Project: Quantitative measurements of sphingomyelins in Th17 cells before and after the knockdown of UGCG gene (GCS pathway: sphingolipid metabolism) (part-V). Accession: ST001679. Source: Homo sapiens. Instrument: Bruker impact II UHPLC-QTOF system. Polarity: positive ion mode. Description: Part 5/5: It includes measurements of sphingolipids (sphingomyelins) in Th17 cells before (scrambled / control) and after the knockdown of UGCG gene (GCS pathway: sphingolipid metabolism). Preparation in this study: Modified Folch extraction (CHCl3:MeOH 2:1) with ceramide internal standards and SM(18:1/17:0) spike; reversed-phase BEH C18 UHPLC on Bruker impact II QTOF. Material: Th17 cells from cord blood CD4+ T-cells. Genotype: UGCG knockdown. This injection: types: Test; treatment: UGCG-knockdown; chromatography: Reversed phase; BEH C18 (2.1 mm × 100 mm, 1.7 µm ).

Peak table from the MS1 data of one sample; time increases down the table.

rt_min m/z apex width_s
5.50 623.456 1.1e3 12
5.50 790.245 9.7e2 4
5.51 791.564 9.8e2 11
5.51 675.144 9.6e2 8
5.51 774.559 8.7e2 17
5.52 677.556 5.3e3 4
5.52 736.490 1.0e3 8
5.53 229.892 1.6e3 138
5.53 237.910 7.9e2 38
5.54 538.364 1.3e3 4
5.54 736.581 1.3e3 4
5.54 730.476 1.3e3 4
5.54 675.480 1.0e3 18
5.54 660.803 1.2e3 7
5.54 225.206 1.1e3 18
5.54 601.443 1.1e3 9
5.54 844.598 9.2e2 10
5.55 576.264 1.5e3 4
5.55 844.521 7.4e2 3
5.56 601.516 4.8e3 10
5.56 832.581 2.3e3 5
5.56 523.470 2.1e3 4
5.56 756.491 1.2e3 10
5.56 822.584 1.1e3 10
5.56 790.587 7.9e2 45
5.57 579.486 2.2e3 6
5.57 710.336 9.3e2 3
5.57 680.476 7.8e2 8
5.57 665.444 7.8e2 5
5.58 861.463 5.4e3 5
5.58 697.494 5.0e3 4
5.58 713.469 3.4e3 5
5.58 823.508 3.2e3 5
5.58 657.502 3.2e3 4
5.58 607.389 2.6e3 4
5.58 645.344 2.4e3 4
5.58 845.490 2.4e3 6
5.58 658.506 2.3e3 6
5.58 493.308 2.0e3 4
5.58 660.473 1.0e3 5
5.58 388.252 9.8e2 71
5.58 721.581 9.3e2 5
5.58 715.470 9.3e2 5
5.58 646.462 8.5e2 5
5.58 222.891 7.6e2 39
5.59 760.198 4.6e3 5
5.59 635.452 8.9e2 58
5.60 924.264 4.8e3 4
5.60 645.793 1.2e3 8
5.60 702.481 9.5e2 5
5.60 711.537 9.1e2 4
5.60 708.551 8.0e2 4
5.60 481.362 1.0e3 4
5.60 800.571 9.3e2 10
5.60 770.054 8.6e2 11
5.60 696.494 8.1e2 4
5.60 614.381 7.3e2 4
5.61 291.018 1.3e3 118
5.61 655.423 8.0e2 6
5.62 748.542 1.3e3 6
5.62 728.498 8.8e2 7
5.62 239.147 8.4e2 124
5.62 829.676 8.2e2 5
5.63 579.432 1.8e3 12
5.64 523.373 3.3e3 6
5.64 595.410 3.1e3 5
5.64 536.163 2.2e3 4
5.64 368.218 1.3e3 28
5.64 660.482 7.5e2 7
5.64 467.407 7.4e2 8
5.65 744.550 4.9e3 9
5.65 655.502 9.9e2 38
5.65 771.570 9.7e2 10
5.65 569.497 8.9e2 10
5.65 695.516 7.7e2 6
5.65 631.117 7.4e2 8
5.65 339.286 1.2e3 11
5.65 559.373 1.0e3 4
5.65 533.415 8.0e2 8
5.66 542.491 1.6e3 5
5.66 689.384 1.5e3 4
5.66 831.690 1.3e3 7
5.66 507.400 1.2e3 7
5.66 620.462 8.7e2 4
5.66 580.439 8.2e2 7
5.67 586.436 4.0e3 4
5.67 549.409 3.7e3 4
5.67 700.232 2.6e3 4
5.67 624.391 2.3e3 4
5.67 307.032 2.1e3 16
5.67 758.535 1.5e3 5
5.67 915.646 9.9e2 8
5.68 764.519 4.4e3 5
5.68 790.535 3.5e3 5
5.68 489.313 2.4e3 5
5.68 701.232 2.0e3 4
5.68 766.569 1.8e3 4
5.68 644.492 1.1e3 38
5.68 306.036 1.0e3 49
5.68 701.407 8.2e2 44
